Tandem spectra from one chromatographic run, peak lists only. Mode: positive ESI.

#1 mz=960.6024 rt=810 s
86.0970 18
104.1074 2
125.0000 10
184.0733 100
185.0766 1
766.5738 29
767.5805 6

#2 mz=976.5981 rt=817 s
71.0737 1
86.0970 16
86.9534 1
98.9844 1
104.1072 1
124.9999 10
184.0732 100
185.0768 2
782.5685 29
783.5716 6

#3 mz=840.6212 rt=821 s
60.0816 3
86.0970 16
104.1074 1
124.9999 8
184.0732 100
185.0768 2
782.5687 15
783.5717 3

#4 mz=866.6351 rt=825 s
60.0816 3
71.0734 1
86.0970 16
92.0216 1
102.0554 1
104.1075 1
125.0000 8
184.0733 100
185.0764 2
651.5364 3
808.5851 18
809.5887 4

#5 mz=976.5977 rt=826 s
71.0737 1
86.0969 16
86.9533 1
98.9846 1
104.1073 1
124.9998 9
184.0731 100
185.0764 2
782.5684 28
783.5718 5

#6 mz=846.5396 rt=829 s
67.0550 3
71.0736 15
86.0970 95
93.0702 3
94.0607 3
95.0861 4
124.9999 2
162.9552 52
184.0734 39
278.7227 3
386.3983 3
782.3484 3
787.4641 42
788.4683 5
846.5383 100

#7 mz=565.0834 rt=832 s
89.0602 6
116.9682 67
118.9841 5
133.0863 2
134.9787 3
159.0147 2
184.8563 4
192.8977 3
195.0361 100
196.0397 4
268.9492 7
295.0020 1
310.9961 6
329.0073 9
353.0441 2
371.0539 62
372.0577 1
547.3306 2

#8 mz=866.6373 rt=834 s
60.0815 3
67.0550 2
71.0863 2
81.0705 2
86.0970 17
95.0859 2
102.0553 2
104.1075 1
109.1016 1
124.9999 9
184.0732 100
185.0771 2
604.5333 2
605.5391 4
606.5463 1
651.5341 5
808.5854 17
809.5864 4

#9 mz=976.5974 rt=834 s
71.0737 1
86.0970 15
86.9532 1
98.9846 1
104.1072 1
124.9999 9
184.0732 100
185.0770 2
782.5688 29
783.5714 6

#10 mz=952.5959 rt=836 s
71.0736 1
86.0970 16
104.1074 1
125.0000 9
184.0733 100
185.0768 2
758.5690 27
759.5720 5

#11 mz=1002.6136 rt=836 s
71.0736 2
86.0970 17
98.9846 2
104.1074 1
124.9999 10
184.0733 100
185.0768 2
808.5849 29
809.5881 6

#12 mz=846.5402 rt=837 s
80.0494 4
86.0969 55
95.0863 5
98.9847 6
121.1013 4
124.9999 7
162.9558 34
184.0732 100
185.0765 5
186.0780 4
198.0894 5
224.2428 5
341.3018 6
347.3038 4
379.6881 4
603.5309 6
787.4551 20
846.5400 53

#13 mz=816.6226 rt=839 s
60.0816 3
86.0969 16
104.1071 1
125.0000 8
184.0732 100
185.0766 2
758.5681 14
759.5731 3

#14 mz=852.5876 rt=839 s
60.0815 3
86.0970 17
104.1072 1
124.9999 10
184.0733 100
185.0764 2
852.5871 12

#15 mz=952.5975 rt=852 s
71.0736 1
86.0970 16
104.1074 1
124.9999 9
184.0732 100
185.0767 2
758.5688 26
759.5719 5

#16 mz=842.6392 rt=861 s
60.0815 3
71.0735 1
86.0970 14
124.9999 9
184.0732 100
185.0758 2
627.5293 1
784.5846 14
785.5913 2

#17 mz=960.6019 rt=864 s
71.0736 1
86.0970 16
98.9846 1
124.9999 10
184.0733 100
185.0768 2
766.5743 27
767.5771 6

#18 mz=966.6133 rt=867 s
71.0736 1
86.0970 16
92.0200 1
104.1075 2
124.9998 9
184.0732 100
185.0766 2
264.2687 1
772.5844 29
773.5880 5

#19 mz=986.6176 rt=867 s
71.0736 2
86.0970 18
88.0668 2
92.0237 2
98.9846 2
124.9999 10
184.0733 100
185.0763 1
596.5601 1
792.5896 30
793.5928 7

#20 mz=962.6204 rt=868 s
71.0736 1
86.0970 17
98.9845 1
104.1074 2
124.9999 10
184.0732 100
185.0766 2
768.5892 28
769.5925 6

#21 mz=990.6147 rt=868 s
71.0736 1
86.0970 16
92.0231 2
98.9849 2
104.1071 2
125.0000 10
184.0733 100
185.0769 8
186.0776 2
794.5987 2
795.6074 11
796.5884 19
797.5887 3

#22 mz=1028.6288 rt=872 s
86.0970 17
98.9847 2
104.1071 1
124.9999 10
184.0732 100
185.0768 2
834.6002 30
835.6028 5

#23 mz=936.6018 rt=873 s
86.0970 16
125.0000 8
184.0733 100
185.0761 2
742.5740 24
743.5771 4

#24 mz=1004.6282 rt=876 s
71.0737 1
86.0970 17
90.0680 1
98.9846 1
104.1071 1
116.9683 1
125.0000 10
184.0732 100
185.0766 2
195.0361 2
810.5999 31
811.6019 5

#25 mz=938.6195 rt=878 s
71.0736 1
86.0969 14
104.1072 2
124.9998 9
184.0731 100
185.0768 2
744.5890 25
745.5918 5

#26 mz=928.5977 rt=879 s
86.0969 15
104.1073 1
124.9999 8
184.0731 100
185.0767 2
734.5686 25
735.5716 4

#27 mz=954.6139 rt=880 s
71.0736 1
86.0970 15
104.1073 1
124.9999 9
184.0472 1
184.0732 100
185.0766 2
760.5843 26
761.5877 4

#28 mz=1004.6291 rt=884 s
71.0737 1
86.0970 17
90.0679 2
92.0228 1
98.9845 1
104.1074 1
124.9999 10
184.0732 100
185.0768 2
810.5999 32
811.6025 7

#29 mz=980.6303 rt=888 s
71.0736 1
86.0970 17
98.9845 1
104.1073 1
124.9999 10
184.0471 1
184.0732 100
185.0765 2
786.5997 28
787.6039 5

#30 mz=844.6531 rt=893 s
60.0816 3
86.0970 15
104.1074 1
124.9999 9
184.0733 100
185.0764 1
786.6000 13
787.6040 3

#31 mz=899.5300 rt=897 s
86.0969 1
116.9682 89
117.9714 1
134.9785 8
152.9889 4
184.0733 5
195.0361 100
196.0392 2
237.0828 88
238.0860 3

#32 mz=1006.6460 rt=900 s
71.0736 1
86.0970 16
98.9846 1
104.1074 1
124.9999 10
184.0732 100
185.0766 2
812.6159 30
813.6194 5

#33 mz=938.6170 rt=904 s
71.0735 1
86.0970 16
92.0204 2
116.9685 2
125.0000 9
184.0733 100
185.0776 2
195.0360 2
603.5325 2
744.5892 24
745.5946 5

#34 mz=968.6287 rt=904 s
71.0736 1
86.0678 1
86.0970 15
92.0220 2
98.9845 2
125.0000 9
184.0734 100
185.0777 2
508.5810 7
774.6006 29
775.6034 6

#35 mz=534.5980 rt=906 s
55.0550 1
57.0708 2
69.0706 3
71.0863 2
83.0863 1
85.1018 1
97.1017 1
282.3155 2
284.3317 3
534.5971 100

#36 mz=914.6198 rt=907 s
80.0665 1
86.0970 13
104.1074 2
124.9999 7
184.0733 100
185.0771 2
720.5898 23
721.5935 4

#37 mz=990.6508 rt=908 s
71.0736 1
86.0970 17
98.9845 1
104.1075 2
124.9999 10
184.0732 100
185.0768 2
796.6210 27
797.6249 6

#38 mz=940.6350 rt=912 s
71.0736 1
82.9573 1
86.0970 15
104.1073 2
125.0000 8
184.0733 100
185.0766 2
746.6056 26
747.6089 4

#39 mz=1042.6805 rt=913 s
86.0971 15
98.9845 1
104.1076 2
125.0000 10
184.0734 100
185.0771 2
596.5616 4
848.6524 31
849.6552 7

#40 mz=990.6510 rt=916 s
71.0735 1
86.0970 17
92.0205 2
98.9846 1
124.9999 10
184.0733 100
185.0767 2
795.6031 1
796.6210 27
797.6233 6

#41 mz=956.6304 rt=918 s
71.0737 1
86.0970 15
104.1075 1
125.0000 8
184.0733 100
185.0771 3
762.6003 26
763.6047 5

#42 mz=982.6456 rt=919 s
71.0736 1
86.0970 16
104.1074 1
125.0000 9
184.0733 100
185.0767 2
788.6163 28
789.6191 6

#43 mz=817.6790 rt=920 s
60.0816 4
71.0738 1
86.0970 19
87.1003 2
98.9844 1
104.1076 1
125.0000 10
184.0733 100
185.0770 16
186.0778 7

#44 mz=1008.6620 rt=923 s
71.0735 1
86.0970 16
92.0241 1
98.9846 2
104.1071 1
124.9999 10
184.0733 100
185.0770 7
186.0780 2
813.6723 4
814.6313 23
815.6360 5

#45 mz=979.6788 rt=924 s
71.0736 1
86.0970 14
92.0216 1
98.9846 1
104.1076 2
124.9999 9
184.0733 100
185.0767 2
785.6527 16
786.6597 3

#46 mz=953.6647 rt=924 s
71.0736 1
86.0970 14
104.1073 2
124.9999 8
184.0733 100
185.0766 1
759.6367 17
760.6442 3

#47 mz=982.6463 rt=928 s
71.0734 1
86.0970 16
87.1002 1
98.9843 1
104.1075 1
124.9999 9
184.0732 100
185.0766 7
186.0777 3
786.6488 1
787.6632 3
788.6150 22
789.6191 4

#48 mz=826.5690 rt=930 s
60.0452 2
60.0816 3
86.0970 16
104.1076 2
108.0215 3
116.9682 79
124.9999 9
134.9784 3
152.9890 2
184.0733 81
185.0769 11
195.0361 100
196.0395 2
316.2402 2
334.2506 6
352.2614 3
632.5375 18
633.5435 3

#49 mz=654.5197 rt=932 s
60.0453 1
81.0706 1
92.0242 2
242.2487 4
250.2534 1
280.2628 7
298.2721 7
316.2849 3
320.2555 13
356.2320 1
392.3149 2
529.7131 1
596.5583 2
600.5342 1
618.5428 61
619.5443 11
654.5196 100

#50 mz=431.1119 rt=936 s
116.9682 94
134.9787 5
152.9890 5
165.0901 2
195.0360 100
196.0394 1
237.0576 1
237.0827 79
237.1073 2
238.0870 1

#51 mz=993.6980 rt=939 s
71.0736 1
86.0970 15
98.9846 1
104.1072 1
124.9999 9
184.0732 100
185.0767 2
799.6672 16
800.6708 4

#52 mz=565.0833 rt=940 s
89.0602 4
92.0232 3
95.0859 2
116.9682 61
118.9838 3
133.0860 2
134.9785 2
159.0146 3
195.0361 100
196.0397 4
268.9494 7
282.2793 6
310.3091 6
310.9972 5
329.0074 9
371.0542 65
372.0589 3
547.3279 2

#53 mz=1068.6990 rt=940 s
86.0970 18
98.9846 2
104.1074 2
125.0000 11
184.0732 100
185.0764 1
873.6488 3
874.6670 35
875.6687 8

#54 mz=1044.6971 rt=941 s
86.0970 15
98.9847 2
104.1074 2
124.9999 10
184.0732 100
185.0768 2
850.6672 29
851.6706 6

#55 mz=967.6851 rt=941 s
71.0736 1
86.0970 14
104.1074 1
124.9999 9
184.0732 100
185.0769 2
772.6207 2
773.6510 15
774.6472 5

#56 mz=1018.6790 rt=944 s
71.0735 1
86.0970 15
98.9846 2
104.1073 2
124.9999 10
184.0732 100
185.0768 2
824.6519 32
825.6551 6

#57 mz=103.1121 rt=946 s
53.0031 33
53.9981 2
57.0705 2
58.0659 3
59.0499 10
60.0453 25
60.0532 10
60.0816 5
61.0292 100
67.9904 2
72.0814 2
74.0971 19
84.0813 5
92.0210 13

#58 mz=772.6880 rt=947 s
57.0706 2
60.0816 1
71.0862 2
85.1016 1
86.0969 7
116.9682 11
124.9999 3
134.9783 1
184.0732 40
195.0361 14
237.0827 12
284.3311 4
536.6125 100
537.6160 13

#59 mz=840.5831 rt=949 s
86.0970 6
116.9682 69
124.9998 2
134.9785 3
146.9814 3
152.9889 2
184.0733 24
185.0768 2
195.0360 100
196.0398 3
198.0891 3
646.5543 2

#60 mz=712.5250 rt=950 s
71.0863 1
81.0705 1
88.0400 1
92.0218 2
95.0857 2
152.0322 2
360.2528 2
378.2608 6
395.2582 1
396.2620 1
414.2380 1
420.3100 1
439.3404 1
450.3186 2
658.5397 3
676.5484 34
677.5508 5
712.5247 100

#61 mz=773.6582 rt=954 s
60.0815 3
86.0970 17
92.0237 1
104.1072 1
116.9683 3
124.9999 10
184.0732 100
185.0769 2
195.0359 3
237.0833 2
536.6124 16
537.6159 8
773.6508 4

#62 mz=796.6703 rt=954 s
60.0816 5
71.0737 1
81.0705 1
82.0657 4
86.0970 24
93.0704 1
104.1073 5
124.9999 12
184.0733 100
185.0767 6
250.2526 6
262.2527 55
263.2557 4
264.2679 8
280.2629 6
598.5909 3
616.6042 9
778.6528 8

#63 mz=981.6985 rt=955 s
71.0736 1
86.0970 15
98.9844 1
104.1074 1
124.9999 9
184.0732 100
185.0770 2
787.6682 18
788.6718 4

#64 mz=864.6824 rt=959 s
60.0816 3
86.0970 19
104.1074 2
124.9999 9
146.9821 3
184.0733 100
185.0765 2
864.6798 10

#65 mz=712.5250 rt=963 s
57.0706 1
67.0548 1
71.0862 1
81.0703 2
86.0242 1
92.0204 2
95.0860 2
109.1016 1
152.0317 1
356.2798 1
378.2616 7
395.2566 2
396.2597 1
439.3405 1
450.3207 1
676.5479 58
677.5514 10
712.5247 100

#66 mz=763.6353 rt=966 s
59.0612 100
60.0816 72
88.0399 2
95.0862 2
100.0398 4
132.0655 2
136.0162 3
184.0736 4
263.2348 2
338.2679 2
352.2821 2
374.2457 6
392.2551 2
406.2715 18
407.2713 2
672.5265 2
686.5474 3
704.5577 2

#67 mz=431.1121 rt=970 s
116.9682 100
134.9784 8
152.9890 4
165.0911 4
195.0093 1
195.0361 95
196.0387 1
237.0828 88
237.1072 2
238.0862 3

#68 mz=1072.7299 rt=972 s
86.0970 17
98.9845 2
104.1074 2
124.9999 11
184.0732 100
185.0770 2
878.6991 32
879.7022 8

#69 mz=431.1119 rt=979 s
92.0239 3
113.0858 1
116.9683 93
134.9783 7
152.9884 1
159.0155 1
165.0908 2
166.0937 1
195.0362 100
196.0405 1
237.0829 82
237.1075 2
238.0854 2
290.1217 1

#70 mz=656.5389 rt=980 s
57.0707 4
60.0452 22
67.0549 2
69.0706 4
71.0861 3
78.0111 3
81.0705 4
83.0859 2
95.0861 4
97.1016 2
195.0365 3
262.2522 3
280.2643 5
316.2407 8
334.2509 25
335.2530 3
376.2610 100
377.2644 8

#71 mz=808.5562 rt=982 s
57.0707 1
69.0705 1
81.0705 1
95.0862 2
116.9682 72
134.9785 3
152.9891 2
195.0361 100
196.0394 2
280.2635 2
316.2401 13
334.2507 6
361.2729 1
448.3533 1
564.6445 3
565.6453 2
614.5270 21
615.5306 5

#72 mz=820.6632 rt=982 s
60.0816 4
67.0549 1
81.0706 1
83.0860 1
86.0970 23
87.1003 4
95.0855 1
104.1076 1
109.1020 1
125.0001 11
184.0733 100
185.0769 19
186.0776 11
341.1594 1
383.4681 1
505.0251 1
661.7145 1
820.6638 92

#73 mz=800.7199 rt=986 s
57.0707 2
60.0816 1
71.0861 1
85.1015 1
86.0970 7
116.9682 12
125.0000 4
134.9782 1
184.0733 43
195.0361 15
237.0829 12
256.2995 1
284.3308 1
312.3620 1
564.6440 100
565.6472 15

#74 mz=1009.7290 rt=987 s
71.0736 1
86.0969 15
98.9845 1
104.1072 1
124.9999 9
184.0731 100
185.0765 2
815.6991 19
816.7021 4

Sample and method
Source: Homo sapiens
Mass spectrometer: Q-Exactive MS
Study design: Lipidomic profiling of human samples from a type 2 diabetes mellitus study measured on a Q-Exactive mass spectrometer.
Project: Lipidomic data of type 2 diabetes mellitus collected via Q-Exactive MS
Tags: metabolomics
